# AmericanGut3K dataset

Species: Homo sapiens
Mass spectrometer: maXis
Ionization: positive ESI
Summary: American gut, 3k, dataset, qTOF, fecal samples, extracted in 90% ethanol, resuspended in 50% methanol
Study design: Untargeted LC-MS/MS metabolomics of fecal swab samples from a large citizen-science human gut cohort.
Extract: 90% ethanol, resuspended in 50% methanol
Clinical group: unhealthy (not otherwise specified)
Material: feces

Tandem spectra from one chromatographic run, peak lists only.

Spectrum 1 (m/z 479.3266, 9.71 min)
98.9837 28
116.9962 3
190.0219 3
208.1936 3
217.1252 3
267.1739 3
268.1689 3
283.2558 2
311.1301 5
361.3415 3
423.2152 3
431.0923 2
432.3543 3
435.3614 5
463.2876 3
477.3221 4
477.4054 2
479.3239 100

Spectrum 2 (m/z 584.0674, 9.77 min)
145.0930 19
198.0222 20
265.1826 22
282.2808 20
306.1231 19
354.2540 30
377.3766 24
418.9940 31
430.2729 23
445.8004 28
448.9107 19
449.7968 17
474.3122 17
480.3152 25
581.2744 31
581.3643 19
582.3663 17
584.0635 100

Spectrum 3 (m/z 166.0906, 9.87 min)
83.0584 8
84.0422 3
84.0643 5
107.0639 4
123.0905 6
124.0867 100
125.0704 12
140.0405 4
148.0670 7
148.0894 9

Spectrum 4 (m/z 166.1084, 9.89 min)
83.0622 10
107.0550 6
123.0930 6
124.0879 100
125.0695 22
125.0893 20
126.1030 8
148.0757 6

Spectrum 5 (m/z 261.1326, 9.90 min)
90.9766 14
115.0542 8
124.0815 10
136.0877 12
165.1119 7
192.0225 9
218.0313 7
227.1142 10
243.1471 17
259.2777 6
261.1286 100

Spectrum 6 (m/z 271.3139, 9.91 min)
83.0539 10
85.1012 48
99.0982 6
113.1335 6
137.0788 7
183.0271 8
198.8576 6
227.2604 5
230.1369 10
269.2746 8
271.3176 100

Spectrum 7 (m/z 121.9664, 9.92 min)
108.9467 7
121.9654 100

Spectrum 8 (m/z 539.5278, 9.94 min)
252.2724 17
253.2690 7
264.2298 11
264.2669 100
265.2706 29
266.2776 11
282.2794 38
300.2914 11
311.2966 10
354.9700 8
408.7729 7
479.3193 10
520.5098 58
521.5065 26
522.5579 9
536.5753 31
537.2598 16
537.5630 32

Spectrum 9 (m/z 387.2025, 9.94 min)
80.9494 6
152.0064 10
218.9122 9
237.2278 12
283.1482 9
284.0179 8
318.9916 9
341.1913 18
385.1845 9
385.2137 10
385.2394 14
385.2864 20
385.3419 10
387.1970 100

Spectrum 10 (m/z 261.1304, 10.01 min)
100.0412 7
221.1611 10
261.1294 100

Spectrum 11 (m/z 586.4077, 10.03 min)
199.1667 16
212.1341 16
226.9517 16
229.1487 19
299.1282 16
300.9229 18
348.7944 19
556.7087 22
558.0150 16
558.4212 16
582.3486 17
582.8755 18
583.3465 24
583.3842 56
584.4027 44
584.4515 34
584.5555 19
586.4091 100

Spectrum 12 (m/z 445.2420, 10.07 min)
190.9029 6
233.9890 5
238.9492 8
242.1558 5
244.2850 5
275.1397 4
323.2209 5
377.2448 7
387.1954 4
397.2072 8
399.2373 17
442.3914 9
442.7342 5
443.2227 4
443.3014 64
443.4229 8
445.2398 100

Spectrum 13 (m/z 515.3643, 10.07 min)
101.0709 35
107.9651 41
119.9200 32
256.2648 27
320.0261 27
322.1935 37
345.2468 20
350.9727 20
379.0042 23
397.4377 21
399.2339 28
420.3988 32
457.3548 32
513.3340 100
513.3894 27

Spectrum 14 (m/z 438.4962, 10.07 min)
87.0455 7
98.9852 32
204.0694 5
211.0457 5
257.9787 5
286.9876 6
317.2048 4
320.1892 8
368.0741 6
379.2447 5
381.2859 9
396.9864 6
403.2860 5
436.4987 5
438.5026 100

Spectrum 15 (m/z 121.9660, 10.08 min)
108.9516 1
121.9659 100

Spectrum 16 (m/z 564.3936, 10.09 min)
158.9650 6
226.9534 6
282.2836 11
283.2591 7
310.3175 8
311.2903 10
407.2329 7
457.3589 8
479.3228 6
515.3182 8
533.5924 10
540.6088 10
561.3273 100
561.4095 12
561.5196 11
562.3307 41
562.3926 7
564.3942 17

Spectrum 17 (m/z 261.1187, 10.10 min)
124.9269 100
132.0598 59
210.1042 74

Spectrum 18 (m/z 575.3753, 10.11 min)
82.9444 6
135.0024 5
195.9703 6
222.1089 5
229.1772 5
233.0679 6
283.0630 6
394.3397 6
433.1972 8
437.1992 6
439.8640 5
443.0574 5
572.3864 5
572.4226 7
572.7380 5
573.3621 45
573.4302 7
575.3796 100

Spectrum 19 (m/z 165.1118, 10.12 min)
121.0740 7
123.0921 5
124.0878 100
125.0638 6
137.1091 8
147.0891 11
165.1127 54

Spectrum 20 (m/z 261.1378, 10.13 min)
90.9758 51
125.0330 97
126.0330 73
149.0588 100
177.0721 85
187.9968 67
201.1394 61
215.1339 51
259.1046 55
259.1341 55

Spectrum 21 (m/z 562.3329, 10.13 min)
158.9648 11
190.0210 12
233.0284 8
237.1443 8
310.3121 29
369.2628 9
388.2737 10
411.2844 10
416.0006 10
457.2733 11
479.3159 20
495.0233 9
518.2983 10
521.2675 8
559.3809 100
559.5251 35
560.3773 32
560.5273 36

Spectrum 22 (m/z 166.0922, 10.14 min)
84.0452 5
123.0761 4
124.0875 100
125.0874 9
127.0487 5
148.0890 6

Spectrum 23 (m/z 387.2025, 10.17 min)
80.9483 6
188.1069 9
218.9237 7
242.1158 8
248.9928 12
259.1244 8
283.1436 7
316.9729 5
319.9452 6
341.1320 7
341.1988 19
385.2607 39
385.3428 11
387.1968 100

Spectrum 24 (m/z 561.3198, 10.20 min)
90.9778 5
124.0877 7
149.1331 6
226.9480 12
228.9476 6
229.0253 6
330.8493 7
399.2234 7
469.3201 6
515.3138 8
518.3386 5
519.2552 7
558.3616 6
558.4996 6
559.0322 8
559.3792 100
559.5150 15
561.3234 83

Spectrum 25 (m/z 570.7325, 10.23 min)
101.0604 18
148.0154 24
158.9736 18
166.0881 18
226.9570 21
227.1984 44
282.2881 16
305.1369 18
311.2859 16
312.2533 30
312.3230 18
369.0088 24
437.1703 23
553.5831 17
567.2182 15
568.3907 26
568.5743 70
570.7396 100

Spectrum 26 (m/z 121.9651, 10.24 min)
121.9659 100
122.0714 12
122.0968 15

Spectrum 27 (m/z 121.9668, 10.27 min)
121.0681 3
121.9653 100
122.0616 7
122.0982 5

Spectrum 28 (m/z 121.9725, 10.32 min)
106.0674 100

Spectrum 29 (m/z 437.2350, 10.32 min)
98.9847 100
132.9803 6
140.0646 5
163.0004 6
177.0542 4
216.9830 5
235.0552 7
268.1762 4
297.1299 5
301.1437 6
318.3834 4
325.9901 4
355.9761 5
360.1528 5
368.1273 4
371.0550 5
378.2264 5
429.1043 5

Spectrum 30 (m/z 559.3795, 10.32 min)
115.1159 7
148.9395 8
158.9622 5
168.0328 6
203.1780 7
294.9481 8
391.1666 7
393.1143 6
436.2773 7
446.9491 8
457.2816 7
493.2989 6
515.3134 15
516.3210 9
553.8167 5
556.3953 6
557.3880 12
559.3806 100

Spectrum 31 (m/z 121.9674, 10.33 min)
103.9556 3
121.9660 100

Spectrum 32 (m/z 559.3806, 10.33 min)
87.0443 5
89.0601 5
126.0704 5
174.9508 5
186.1291 9
225.0153 5
254.0085 6
286.9634 6
300.0244 6
315.2717 4
367.9793 7
394.8781 5
447.8465 6
470.3175 9
529.3949 4
556.3636 7
557.3706 5
559.3795 100

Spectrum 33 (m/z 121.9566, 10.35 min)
79.9567 84
94.0653 84
106.0639 97
107.0575 100

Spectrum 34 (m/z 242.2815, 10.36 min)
85.1021 11
97.1014 2
118.0663 1
175.0822 3
182.0829 3
242.2824 100

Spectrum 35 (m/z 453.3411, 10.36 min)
90.9764 7
116.9938 9
158.9656 10
187.0350 21
188.0401 24
192.0194 8
239.1449 12
251.0027 6
314.9969 10
368.0600 7
371.9706 7
394.2750 6
408.3441 8
412.9902 8
435.3614 8
443.8917 12
450.2205 7
453.3359 100

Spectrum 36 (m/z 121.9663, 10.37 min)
121.9662 100
122.0693 3
122.0931 6
122.1438 1

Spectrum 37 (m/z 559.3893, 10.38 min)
133.0905 54
158.0775 44
158.9634 54
221.1160 40
261.0386 62
331.9489 44
354.9605 50
357.1864 46
415.2310 44
437.1906 42
470.2710 44
473.2534 56
501.3322 52
511.5052 46
513.3443 52
515.3209 100
556.4194 66
557.4172 86

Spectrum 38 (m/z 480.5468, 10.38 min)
124.9359 58
205.1017 97
233.0225 67
271.1284 76
299.1175 48
310.9858 48
311.1402 79
475.7297 48
478.2994 61
478.4893 100
478.5288 55
478.9315 58
478.9984 61

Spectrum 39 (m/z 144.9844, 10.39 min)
121.9659 100
123.9667 3
131.9618 13
144.9810 24

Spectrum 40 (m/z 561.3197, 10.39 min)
117.0916 5
208.8875 6
221.0839 7
226.9572 16
261.1488 5
280.2876 7
360.9580 5
372.9589 5
378.0212 6
396.2246 6
505.3484 9
513.3696 8
517.3370 7
558.3937 6
559.3818 100
559.4703 11
559.5146 45
561.3253 68

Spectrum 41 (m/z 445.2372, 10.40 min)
111.0824 7
158.9608 10
208.8876 6
231.1102 12
243.9387 8
254.0430 7
263.9477 7
283.1474 5
297.1433 11
302.2242 5
337.0890 6
388.1319 11
399.2346 20
443.2270 5
443.3020 45
443.3322 63
445.2362 100

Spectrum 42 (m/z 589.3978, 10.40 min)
81.0321 17
99.0817 17
115.1154 19
117.0933 10
157.1182 8
173.1535 20
185.1340 16
211.0400 9
243.1638 12
291.1189 9
304.9795 10
351.2238 12
383.0091 10
553.3939 12
587.4194 30
587.4769 13
587.5516 100
589.4055 76

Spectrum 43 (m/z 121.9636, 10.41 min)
121.9664 100
122.0650 4
122.0935 8
122.1569 4

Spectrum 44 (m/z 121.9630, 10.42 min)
98.9494 3
121.9653 100

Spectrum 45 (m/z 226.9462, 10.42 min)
90.9525 8
90.9769 100
121.0642 6
158.9664 40
159.9638 7
171.0662 4
176.9751 5
184.2005 7
214.0883 8

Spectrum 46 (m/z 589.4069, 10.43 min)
214.1552 7
216.9220 6
272.1912 6
285.0647 6
308.0027 7
483.8628 6
513.6003 7
518.1285 7
519.2646 9
560.3156 6
579.4929 6
586.4069 6
586.5602 8
587.0579 8
587.2664 6
587.4277 25
587.5516 50
589.4008 100

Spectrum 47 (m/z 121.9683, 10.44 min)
120.9411 5
121.9321 5
121.9660 100
122.0543 6
122.0713 7
122.0946 13

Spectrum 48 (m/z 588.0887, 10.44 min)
80.9470 29
112.0749 33
132.9848 45
158.9595 32
162.9993 33
176.1362 49
184.2031 39
184.8733 30
236.9809 46
244.1793 61
247.1638 36
269.1546 34
284.9624 36
287.1491 46
305.2166 37
365.8275 34
585.4173 76
586.4012 100

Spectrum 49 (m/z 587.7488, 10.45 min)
81.0351 39
172.9099 44
185.1346 100
190.9001 31
194.1955 36
203.1215 29
226.9525 62
235.1775 33
272.1994 68
352.9060 36
359.2533 42
394.0463 35
409.2601 32
507.3008 31
519.2620 29
584.8145 36
585.2930 36
585.3935 42

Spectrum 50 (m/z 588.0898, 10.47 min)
81.0298 54
139.0745 54
140.9718 46
173.1546 97
243.1754 51
276.1167 46
284.9722 39
307.3101 40
330.1999 81
330.2321 44
373.9625 68
382.1862 39
467.9946 68
546.2593 46
553.3505 53
563.3682 60
585.9151 100
586.5784 63

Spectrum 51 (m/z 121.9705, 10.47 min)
80.9417 100
83.0611 81
95.0589 90

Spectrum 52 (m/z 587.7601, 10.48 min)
80.9483 47
110.0607 64
139.0753 58
173.1552 71
185.1394 100
214.1575 62
233.1708 78
272.1758 60
273.9843 76
312.7137 49
313.1872 44
419.1148 53
443.3026 67
544.3651 53
584.5148 76
584.5574 49
584.8754 51

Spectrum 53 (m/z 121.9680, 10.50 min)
98.9491 3
121.9659 100

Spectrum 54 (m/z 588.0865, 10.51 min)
185.1350 80
211.0401 73
214.1532 68
247.1624 71
249.2042 73
272.2014 80
301.2117 76
301.7232 88
305.2066 93
311.2925 100
331.2508 76
382.9761 85
515.8926 88
516.7980 78
551.2567 90
561.1288 66
585.9182 85
586.0448 90
